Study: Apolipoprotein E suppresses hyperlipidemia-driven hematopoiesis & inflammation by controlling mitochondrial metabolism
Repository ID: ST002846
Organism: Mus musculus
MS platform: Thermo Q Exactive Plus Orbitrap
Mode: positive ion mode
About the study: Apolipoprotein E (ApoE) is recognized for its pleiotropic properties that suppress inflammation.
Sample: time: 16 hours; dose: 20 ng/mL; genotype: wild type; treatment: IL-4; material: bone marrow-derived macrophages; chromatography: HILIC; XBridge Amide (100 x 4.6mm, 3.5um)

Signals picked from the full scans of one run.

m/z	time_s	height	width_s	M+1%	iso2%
75.6069	173	1.0e5	7	-	-
131.0816	173	9.6e4	39	-	-
385.2737	175	1.3e6	12	36	-
72.7015	175	8.6e5	7	-	-
387.2899	175	8.3e5	8	31	-
72.8141	175	6.5e5	7	-	-
686.3571	175	5.8e5	8	-	-
429.2402	175	4.7e5	7	-	-
638.3370	175	4.7e5	8	37	-
858.5265	175	4.7e5	8	-	-
851.5187	175	4.5e5	8	42	-
867.5151	175	4.1e5	10	55	-
849.5056	175	3.7e5	10	76	-
575.1054	175	3.5e5	7	-	-
541.3930	175	3.4e5	7	-	-
72.8130	175	3.2e5	7	-	-
361.2737	175	3.2e5	13	-	-
621.3097	175	3.1e5	8	-	-
345.1847	175	2.9e5	18	33	-
869.5291	175	2.8e5	8	-	-
371.1014	175	2.6e5	7	-	-
641.4435	175	2.5e5	8	-	-
419.3173	175	2.0e5	13	-	-
878.5866	175	2.0e5	7	-	-
433.2952	175	2.0e5	8	-	-
449.3232	175	2.0e5	7	-	-
669.3318	175	1.9e5	7	-	-
651.1225	175	1.8e5	7	-	-
845.5286	175	1.6e5	8	-	-
825.5063	175	1.6e5	7	-	-
458.3842	175	1.6e5	7	-	-
389.3056	175	1.5e5	7	-	-
163.5815	175	1.2e5	7	-	-
518.4054	175	1.0e5	7	-	-
443.2195	176	1.3e6	8	25	-
450.3216	176	1.2e6	8	26	-
405.2636	176	1.2e6	10	27	28
812.5417	176	1.2e6	12	49	-
670.3271	176	7.7e5	10	35	-
480.1574	176	7.1e5	8	40	-
